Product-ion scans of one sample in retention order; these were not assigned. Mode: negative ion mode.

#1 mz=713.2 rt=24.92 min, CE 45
137.4 19
140.6 18
148.5 17
163.6 21
166.4 21
187.7 18
200.1 19
228.9 18
253.5 19
254.4 19
255.3 19
286.5 17
414.0 21
713.2 100

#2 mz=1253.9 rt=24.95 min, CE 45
110.3 66
111.8 61
124.9 75
157.0 61
244.4 62
255.0 62
260.5 66
281.2 84
283.3 88
310.0 61
343.8 71
713.6 68
774.4 65
1129.3 100

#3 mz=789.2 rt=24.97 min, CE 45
108.0 11
137.7 11
138.8 11
148.1 11
177.1 11
225.6 10
290.2 12
305.1 11
316.2 12
357.9 12
384.5 11
478.4 11
585.3 12
789.2 100

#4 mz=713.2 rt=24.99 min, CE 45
108.5 23
129.6 25
155.5 22
165.0 27
169.1 24
235.0 24
262.4 26
309.6 24
359.9 20
368.6 22
566.4 22
581.9 21
669.2 51
713.2 100

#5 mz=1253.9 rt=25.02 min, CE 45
102.3 55
115.1 57
134.9 52
206.1 53
229.8 54
252.0 56
314.4 53
389.4 52
636.6 54
727.1 57
1059.2 57
1108.6 54
1129.3 100
1166.8 55

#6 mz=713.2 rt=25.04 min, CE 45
102.2 24
104.1 22
104.7 22
106.6 27
167.2 23
224.3 22
279.4 22
293.8 23
395.8 24
405.9 24
496.2 26
499.6 22
669.2 38
713.2 100

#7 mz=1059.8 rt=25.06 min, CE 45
105.6 30
105.9 26
109.0 22
129.3 34
147.6 27
149.1 25
197.6 25
250.6 27
281.2 32
404.9 25
603.6 29
686.4 25
751.0 28
1059.8 100

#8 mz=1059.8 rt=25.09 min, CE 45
137.2 22
199.5 21
261.6 21
272.0 26
283.1 23
285.9 24
325.6 33
345.1 24
454.3 31
615.6 21
630.6 22
847.1 23
880.5 23
1059.8 100

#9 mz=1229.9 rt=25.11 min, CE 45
142.5 79
153.6 82
169.3 76
205.5 67
277.1 65
286.0 78
316.5 84
379.7 75
435.4 70
619.5 69
776.0 67
849.0 72
890.4 89
1129.4 100

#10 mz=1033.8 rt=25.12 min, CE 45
112.1 91
124.1 96
131.5 90
164.5 100
196.0 81
208.0 90
213.8 86
353.5 83
371.6 92
442.7 74
686.3 85
802.7 91

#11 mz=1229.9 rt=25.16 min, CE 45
114.9 80
130.0 76
137.4 76
138.5 76
156.2 87
165.0 72
180.7 79
213.4 80
252.9 71
666.1 81
873.8 74
1014.3 78
1129.3 100
1152.6 72

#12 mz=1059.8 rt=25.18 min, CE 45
108.5 26
109.9 27
129.7 27
299.0 28
346.2 27
485.1 30
546.6 29
556.2 27
558.2 29
571.7 29
614.1 27
722.6 26
807.2 32
1059.8 100

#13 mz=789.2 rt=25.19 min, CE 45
114.4 11
121.4 12
127.5 12
127.9 12
128.9 12
130.6 13
179.3 13
226.6 14
252.6 13
253.1 12
360.3 12
556.7 14
564.6 11
789.2 100

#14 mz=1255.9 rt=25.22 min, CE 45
118.0 21
120.8 22
127.7 21
147.7 23
156.2 20
193.6 20
233.7 24
281.2 100
283.3 69
560.4 22
598.8 21
679.9 21
952.5 21
1129.3 33

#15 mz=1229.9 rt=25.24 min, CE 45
101.9 54
149.5 53
186.6 56
221.1 58
232.0 57
244.2 57
256.1 59
265.0 57
290.7 52
348.4 51
572.8 57
625.7 56
1129.4 100
1178.2 61

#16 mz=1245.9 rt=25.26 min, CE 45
124.5 66
125.4 66
126.4 67
149.3 71
155.2 67
189.2 78
206.4 71
275.2 83
281.3 65
305.6 76
313.4 65
734.2 68
831.9 67
1129.3 100

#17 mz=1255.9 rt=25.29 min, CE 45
115.1 27
133.5 28
181.7 25
199.7 26
200.5 29
207.0 25
279.2 45
281.2 72
283.3 100
315.0 29
595.4 25
753.7 27
988.7 28
1129.4 34

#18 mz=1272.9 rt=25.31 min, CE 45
102.4 74
111.4 73
160.0 72
224.8 73
230.3 74
251.5 77
275.6 100
347.9 74
549.5 77
799.8 71
1129.4 92
1135.0 81
1146.0 72
1247.4 72

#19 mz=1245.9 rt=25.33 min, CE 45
122.7 45
163.6 43
182.3 49
228.7 43
252.3 46
278.4 43
342.7 43
370.9 43
467.7 50
523.9 47
719.6 43
967.1 45
1129.3 100
1245.9 56

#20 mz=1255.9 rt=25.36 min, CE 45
109.8 18
133.1 19
199.3 22
279.2 58
281.2 85
283.3 100
379.1 30
397.1 27
537.2 19
589.0 20
914.9 18
925.6 20
1129.3 29
1147.8 20

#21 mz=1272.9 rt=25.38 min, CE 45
167.9 98
177.2 77
227.7 74
266.0 70
312.4 98
374.3 100
482.0 86
555.5 82
655.6 82
720.3 92
761.2 76
1106.1 78
1129.3 84
1154.9 77

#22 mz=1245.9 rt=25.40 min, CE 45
180.7 60
187.7 66
215.5 63
275.5 65
313.8 73
332.4 62
432.2 66
529.4 71
536.9 64
550.9 67
671.3 66
1033.3 74
1129.4 100
1229.8 63

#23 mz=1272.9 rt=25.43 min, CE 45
110.4 91
125.2 87
155.0 91
168.1 90
215.7 97
225.7 97
228.8 97
627.7 100
815.2 84
903.3 91
918.5 84
918.6 84
1133.2 98
1173.9 96

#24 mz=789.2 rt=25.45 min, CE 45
124.6 12
138.9 12
142.7 13
173.9 11
186.9 14
218.2 11
287.5 14
319.8 10
319.9 12
325.1 11
374.1 12
444.3 11
598.3 13
789.2 100

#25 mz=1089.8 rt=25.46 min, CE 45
102.1 85
108.5 83
145.2 95
158.4 86
159.6 100
249.2 84
255.8 86
278.2 85
285.1 94
297.8 90
300.9 86
378.7 85
603.5 87
988.0 83

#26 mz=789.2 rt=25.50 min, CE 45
101.4 11
127.2 10
138.0 10
145.3 12
157.7 10
218.7 11
426.3 13
497.1 13
581.7 12
599.2 12
789.2 100

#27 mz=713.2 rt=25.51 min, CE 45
110.9 23
129.6 22
135.4 24
141.4 27
150.3 27
158.2 22
173.1 23
182.5 26
244.0 27
386.1 23
424.0 23
493.6 23
658.3 27
713.2 100

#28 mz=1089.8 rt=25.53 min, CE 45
101.1 76
125.5 89
185.3 81
197.1 91
215.1 85
226.9 86
237.2 100
247.2 83
333.7 86
334.2 80
376.7 76
385.2 86
699.4 81
910.0 77

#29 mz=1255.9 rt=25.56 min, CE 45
139.6 76
154.2 72
154.9 59
183.0 70
184.6 70
193.1 63
240.4 67
283.3 78
424.0 62
652.3 61
1085.1 60
1129.4 100
1184.6 60
1223.6 66

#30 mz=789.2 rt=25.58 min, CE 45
105.1 13
109.6 13
116.8 13
172.9 13
231.5 13
262.3 13
316.8 13
435.5 14
640.6 13
645.8 15
735.4 12
777.2 14
782.7 13
789.2 100

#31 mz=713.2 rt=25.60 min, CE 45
109.1 22
118.2 23
128.8 25
132.8 21
143.6 23
173.8 23
398.8 23
410.6 21
595.6 22
607.2 22
669.2 46
713.2 100

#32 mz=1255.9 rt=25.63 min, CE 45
107.0 94
137.8 86
148.9 78
191.0 84
199.3 74
227.7 74
232.0 88
236.0 84
348.4 77
357.3 89
457.3 74
738.8 73
749.3 79
1129.3 100

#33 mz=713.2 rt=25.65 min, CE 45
108.6 17
113.5 20
138.9 18
209.9 23
212.8 17
248.6 17
283.7 17
288.2 18
331.7 17
336.5 18
534.7 22
645.0 21
669.2 42
713.2 100

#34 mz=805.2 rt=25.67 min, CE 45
104.8 74
107.9 73
178.4 71
380.2 74
382.0 66
389.7 73
394.6 76
715.8 72
739.1 70
805.2 100

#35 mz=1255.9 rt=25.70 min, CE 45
108.6 96
121.3 81
146.4 89
157.5 76
203.2 77
224.4 85
284.6 80
313.9 75
333.8 81
439.9 83
472.2 100
820.1 90
1032.6 86

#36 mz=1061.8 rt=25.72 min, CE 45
106.4 86
109.4 92
113.6 81
118.0 84
120.4 83
121.8 86
176.7 85
184.5 100
335.4 82
414.0 83
499.8 82
511.0 88
958.2 83
1004.9 87

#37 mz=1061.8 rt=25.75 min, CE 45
101.8 97
109.2 85
134.7 78
138.5 87
201.3 87
213.9 86
303.3 98
310.3 78
314.9 79
390.8 82
444.8 95
686.7 86
818.6 85
827.6 100

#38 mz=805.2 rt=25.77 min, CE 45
129.3 37
206.8 40
254.7 38
259.4 41
336.4 43
383.3 38
423.0 48
426.5 38
522.5 36
644.3 40
805.2 100

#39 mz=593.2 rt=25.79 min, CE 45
108.0 18
120.3 21
135.0 19
145.9 19
163.6 20
170.2 21
182.8 21
193.3 20
235.9 21
247.7 21
264.5 18
401.0 21
570.9 21
593.2 100

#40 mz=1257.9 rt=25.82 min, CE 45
103.8 59
133.6 62
146.5 60
246.0 62
281.2 72
283.3 100
298.3 61
345.7 61
407.6 57
529.6 69
811.0 66
884.6 86
1129.3 89
1154.5 58

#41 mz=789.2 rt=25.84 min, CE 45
104.1 10
115.4 10
153.6 11
250.6 11
288.2 11
288.2 10
296.4 10
336.0 11
404.2 9
406.8 9
542.8 10
641.3 9
649.4 10
789.2 100

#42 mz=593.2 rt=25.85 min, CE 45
103.9 39
103.9 38
118.0 36
134.6 44
150.9 37
151.2 35
270.6 31
312.8 34
406.7 33
415.3 35
513.5 40
593.2 100

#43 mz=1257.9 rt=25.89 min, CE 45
105.3 27
105.6 29
155.0 27
182.2 29
281.2 79
283.3 100
299.6 33
306.6 28
338.7 28
381.0 31
505.5 30
994.6 31
1202.7 27
1242.9 32

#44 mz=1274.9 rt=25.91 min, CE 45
120.1 76
131.9 55
201.5 57
201.6 63
216.2 58
220.6 54
253.4 59
268.1 55
307.2 55
331.7 62
348.8 67
595.4 60
657.5 59
1129.4 100

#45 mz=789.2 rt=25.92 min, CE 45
132.5 10
145.1 11
157.0 11
171.4 11
202.5 11
223.3 12
298.8 12
324.2 11
395.1 10
451.9 11
477.0 11
508.6 12
572.5 11
789.2 100

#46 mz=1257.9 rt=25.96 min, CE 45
102.1 97
252.6 85
292.2 86
304.7 88
325.0 79
541.8 100
552.4 90
738.0 82
743.4 93
774.4 94
971.4 97
973.4 97
1004.1 91
1107.8 95

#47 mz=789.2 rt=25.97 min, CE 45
113.7 12
121.1 11
142.3 11
165.8 12
178.3 11
219.0 10
221.1 11
221.3 12
245.8 10
290.0 12
334.7 10
390.5 11
686.9 10
789.2 100

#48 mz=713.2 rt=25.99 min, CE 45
114.7 18
117.0 20
124.6 18
142.2 18
147.7 19
152.9 19
172.1 21
306.7 20
316.2 19
485.5 18
525.3 19
669.2 35
670.2 33
713.2 100

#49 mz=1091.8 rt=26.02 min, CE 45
110.9 72
135.5 70
155.9 89
156.7 76
166.1 78
203.0 75
235.9 73
241.4 76
258.5 68
350.7 77
371.6 71
390.5 78
459.0 77
967.8 100

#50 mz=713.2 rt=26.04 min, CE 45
105.8 22
108.8 23
133.4 21
136.3 24
137.3 22
256.5 21
267.7 23
284.6 21
302.4 28
330.8 22
520.5 29
668.6 20
669.2 62
713.2 100

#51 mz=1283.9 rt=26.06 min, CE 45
108.7 92
117.1 81
125.8 83
151.6 82
186.1 81
189.9 83
376.0 84
384.1 100
451.2 82
500.4 85
726.1 79
1027.3 96
1145.9 83
1177.9 85

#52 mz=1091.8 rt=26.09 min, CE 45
109.4 87
120.4 83
181.0 89
184.3 90
238.6 83
255.6 85
352.3 92
412.6 100
467.1 97
497.7 83
629.3 82
686.9 84
742.6 90
808.8 98

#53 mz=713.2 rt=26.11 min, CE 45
112.8 19
120.5 21
121.0 20
139.4 24
151.9 17
200.2 21
205.5 20
220.3 24
507.9 26
561.5 20
651.5 19
651.8 20
669.2 59
713.2 100

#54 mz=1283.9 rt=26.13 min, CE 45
110.2 88
132.3 77
196.4 79
212.7 79
214.1 86
267.0 85
268.9 78
309.8 85
347.5 90
347.8 85
475.0 99
517.5 78
677.4 100
760.1 86

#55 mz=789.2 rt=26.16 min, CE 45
101.6 11
104.3 10
121.7 10
122.4 12
133.1 10
184.5 12
185.9 10
203.7 12
247.4 11
641.5 11
644.2 11
660.1 13
682.4 10
789.2 100

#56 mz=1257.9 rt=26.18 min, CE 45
115.6 47
148.1 57
158.5 44
182.3 49
272.2 44
280.0 47
300.9 45
305.1 50
337.3 50
366.4 48
490.5 55
973.3 44
997.8 44
1129.3 100

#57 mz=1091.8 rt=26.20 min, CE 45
116.1 79
130.2 78
147.4 90
151.2 92
195.7 77
213.9 95
236.2 100
263.8 80
280.4 82
347.9 85
433.1 94
465.1 78
767.6 76
999.5 88

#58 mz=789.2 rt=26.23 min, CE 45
149.0 11
162.7 11
168.7 11
208.8 11
209.5 11
218.8 11
400.7 11
403.9 11
537.6 12
674.3 13
789.2 100

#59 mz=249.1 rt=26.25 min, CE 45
103.3 100
108.6 88
115.1 85
115.6 85
129.1 87
137.4 89
148.3 96
151.8 96

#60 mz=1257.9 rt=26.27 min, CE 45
124.1 73
140.4 69
167.0 97
167.6 100
213.4 75
525.2 70
667.2 78
835.8 91
954.8 76
1129.4 93

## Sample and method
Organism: Hevea confusa
Instrument: Thermo LTQ XL
Material: latex
Method: negative mode, reversed phase C18
Sample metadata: species: H. confusa; chromatography: Reversed phase; CERI L-column3 C18 Metal-Free column (100 x 2mm, 2µm); sample source: Latex
Study: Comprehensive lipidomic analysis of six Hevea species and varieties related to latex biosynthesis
